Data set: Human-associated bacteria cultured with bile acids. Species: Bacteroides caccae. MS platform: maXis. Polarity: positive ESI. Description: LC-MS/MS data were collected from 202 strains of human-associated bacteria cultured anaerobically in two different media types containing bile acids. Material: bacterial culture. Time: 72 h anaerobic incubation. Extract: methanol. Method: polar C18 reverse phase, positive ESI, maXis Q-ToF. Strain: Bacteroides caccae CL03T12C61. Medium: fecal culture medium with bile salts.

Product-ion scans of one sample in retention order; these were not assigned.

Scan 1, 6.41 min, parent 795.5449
104.1104:17|117.9593:11|125.0955:11|184.0597:9|185.0801:9|257.2140:8|295.2267:8|371.2437:7|390.9923:7|393.1424:10|414.9473:7|438.1947:7|538.5190:22|539.5291:17|540.2955:8|640.1812:9|700.9634:8|795.5466:100

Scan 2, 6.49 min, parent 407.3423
79.0514:7|114.0690:8|121.0649:7|123.0380:6|131.0832:8|146.9798:8|179.1398:10|184.0734:12|185.1308:7|196.9766:7|232.1238:6|263.2234:7|264.2695:8|288.2033:7|295.0624:7|343.2141:6|405.3338:9|407.3406:100

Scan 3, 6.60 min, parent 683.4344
101.0627:9|104.1090:10|204.1254:7|250.0081:8|341.2155:7|382.9732:7|398.1906:8|419.0389:11|456.2753:9|470.9709:7|487.2907:10|526.2542:7|527.3505:7|546.3500:11|586.1888:7|611.1385:7|661.0814:8|683.4342:100

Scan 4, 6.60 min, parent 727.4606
102.0668:13|153.1266:8|184.0752:42|283.2826:10|309.1755:10|353.1644:8|396.3455:11|416.2860:9|418.7618:9|465.2173:8|474.0017:8|480.7802:8|526.5190:12|542.4968:11|552.5156:11|610.8268:8|624.1038:9|727.4588:100

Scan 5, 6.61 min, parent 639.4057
89.0591:6|96.0188:8|117.9582:6|127.0919:9|134.0944:7|158.0171:7|205.0870:6|227.9657:7|297.8260:6|322.3410:6|345.2328:6|495.4637:6|521.8581:6|523.2645:6|537.9290:7|553.3006:7|564.1105:7|639.4107:100

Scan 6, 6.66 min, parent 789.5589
147.9937:6|155.0165:6|184.0742:100|185.0779:8|204.0882:6|225.1014:8|232.0793:6|312.2935:6|376.3192:6|383.1881:7|384.1865:6|386.7221:7|397.2708:19|526.1330:6|575.3050:6|680.4412:6|686.1700:7|789.5616:67

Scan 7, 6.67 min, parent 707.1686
86.0972:7|117.0911:7|142.0663:7|155.9835:7|158.9633:6|184.0732:100|186.0818:11|205.0479:7|223.0602:10|225.0398:6|317.1991:8|357.0769:6|449.2672:6|513.2974:8|520.5281:7|566.0748:9|680.4846:7|707.1630:69

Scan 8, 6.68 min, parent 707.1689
81.0318:7|104.1050:11|123.0469:7|184.0727:98|185.0800:14|252.8448:7|267.9949:6|313.1877:7|315.1859:9|317.2059:8|345.2268:7|402.2755:8|416.1737:6|576.5571:8|631.4575:6|669.4885:7|705.4451:6|707.1690:100

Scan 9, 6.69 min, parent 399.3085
98.1043:15|104.1052:8|105.0706:9|117.9597:8|119.0826:8|123.0406:8|159.0228:13|183.1759:9|184.0748:13|206.9976:8|225.0664:9|229.0626:8|286.7664:8|298.2674:10|298.2941:7|343.2350:11|397.3025:9|399.3068:100

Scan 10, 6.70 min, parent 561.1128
80.9458:53|83.0482:65|85.0997:64|110.0726:64|153.9416:74|184.0708:65|245.0861:75|276.9306:55|293.2047:55|331.2086:52|355.8724:55|425.2757:49|479.2287:60|522.1396:70|558.3557:49|558.4916:100|559.1310:64|559.5197:73

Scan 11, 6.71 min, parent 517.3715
86.0966:10|104.1085:10|116.0731:6|124.9988:5|137.1281:6|147.0366:6|184.0726:11|207.9801:6|210.9354:5|244.9097:5|248.1241:5|249.0193:6|297.9371:5|362.2559:5|459.2770:7|469.3300:6|477.2893:6|517.3715:100

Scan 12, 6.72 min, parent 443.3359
84.0632:7|89.0585:7|95.0831:8|138.9563:6|181.0887:8|184.0773:11|184.8884:7|197.9585:8|233.1544:7|297.2006:9|309.2776:6|341.0211:6|396.1655:6|397.1968:7|400.2264:6|400.9893:6|441.1902:6|443.3347:100

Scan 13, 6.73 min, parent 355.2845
77.0043:6|80.9997:7|81.0696:17|83.0837:10|96.9921:11|113.0426:8|113.0638:8|117.0723:9|129.0727:10|153.0863:6|177.0875:6|184.8904:12|209.1118:7|215.1773:7|256.8673:6|307.1517:7|311.0465:6|355.2802:100

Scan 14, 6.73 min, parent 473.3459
95.0475:6|113.0641:9|155.0557:7|162.0538:8|169.8909:7|183.0789:8|184.8874:7|188.0279:7|205.1231:6|213.0574:14|227.9200:9|242.9007:7|251.0480:7|362.9980:6|430.3189:6|431.2431:7|433.2408:8|473.3429:100

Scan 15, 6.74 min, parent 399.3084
110.1084:11|114.9554:9|115.9621:9|117.9729:7|131.0467:8|177.0928:8|221.2316:9|228.1690:11|255.1252:11|271.1287:7|278.2453:7|287.1244:12|329.1395:15|331.2189:8|338.2401:10|397.2447:7|397.2990:10|399.3069:100

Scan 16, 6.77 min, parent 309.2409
93.0716:41|112.0506:43|114.1280:34|135.0150:39|135.1157:40|139.1149:42|140.9714:36|156.0111:41|165.1612:34|167.0484:52|173.0969:33|174.9907:34|200.8586:100|218.8799:48|221.9063:44|245.0640:35|254.8654:37|256.8711:42

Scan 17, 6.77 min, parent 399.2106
81.0691:9|108.0772:14|120.9794:8|155.0190:9|163.0728:9|172.0035:9|209.1574:10|215.1012:10|224.9112:12|269.1098:17|291.8710:13|315.1435:9|331.2206:100|332.2235:46|337.9860:11|349.1958:10|357.2678:9|399.2159:23

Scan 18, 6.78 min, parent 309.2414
109.0912:58|145.0225:69|167.9954:100|168.9808:42|170.9971:83|171.9936:49|181.0531:53|181.0891:49|184.8734:62|187.1006:48|212.0776:59|216.8719:57|217.0830:68|218.1177:62|251.1586:41|258.8649:58|273.0479:42|293.2812:51

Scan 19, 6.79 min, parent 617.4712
211.0245:6|269.9397:6|289.9401:16|292.9240:6|308.9418:6|329.9547:8|331.2227:100|332.2301:18|334.1173:6|393.9669:12|413.9697:9|415.9813:11|455.9879:16|475.9985:13|477.9904:18|540.0073:64|558.0186:21|562.6732:6

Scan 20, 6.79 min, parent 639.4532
82.0257:5|121.0283:5|184.8831:5|191.1163:7|195.0989:5|267.2794:6|293.2960:7|309.2189:7|311.2848:5|326.1831:5|331.2205:100|332.2236:25|411.3311:5|475.0952:5|544.3255:6|564.5263:5|636.4361:7|639.4530:9

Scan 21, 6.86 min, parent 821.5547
86.0975:5|146.9800:4|153.0517:4|184.0731:100|184.8886:8|185.0779:13|186.0748:4|214.0488:5|226.9473:4|307.8947:5|572.0687:4|640.5970:10|689.4152:4|706.5605:4|763.5071:7|764.5867:6|766.5713:4|821.5525:96

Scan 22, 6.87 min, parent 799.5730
85.1074:4|123.0417:3|184.0745:100|185.0712:9|216.1004:4|272.2087:4|337.2519:7|353.2596:5|355.2633:51|356.2612:10|373.2757:7|397.0258:4|427.2185:4|582.3458:4|629.5815:3|661.5914:3|709.5190:5|795.5377:5

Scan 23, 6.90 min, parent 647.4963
125.9805:5|182.0336:5|184.0753:7|240.2350:5|266.1723:19|311.2930:20|312.2979:10|334.6759:6|335.1970:40|336.1981:20|341.2411:12|342.1879:6|342.2448:5|376.2720:7|382.3338:23|559.4359:6|592.0767:5|647.4978:100

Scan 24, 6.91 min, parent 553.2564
80.9491:5|164.9353:3|170.1003:3|229.0857:3|255.1738:3|265.2757:3|281.1317:3|325.1649:3|348.2229:3|415.2842:3|419.1795:11|420.1951:5|437.2307:3|453.1066:4|550.6323:22|551.3494:4|551.6276:12|553.2537:100

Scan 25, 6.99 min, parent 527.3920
80.9463:13|90.9783:9|95.0896:12|131.0020:9|184.0732:9|184.8897:20|184.9824:9|190.8973:9|260.9359:9|267.9500:11|284.2727:10|300.9872:10|350.2068:11|356.1560:10|458.2993:14|495.3434:8|524.5988:16|527.3937:100

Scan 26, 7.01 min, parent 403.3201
90.9743:4|120.0807:100|121.0617:9|121.0763:7|122.0507:6|135.1143:5|138.0929:5|140.0698:7|157.0336:5|166.0866:27|173.0297:5|264.2666:9|265.2455:4|271.9706:4|328.0394:4|364.1927:7|389.0840:5|403.3146:18
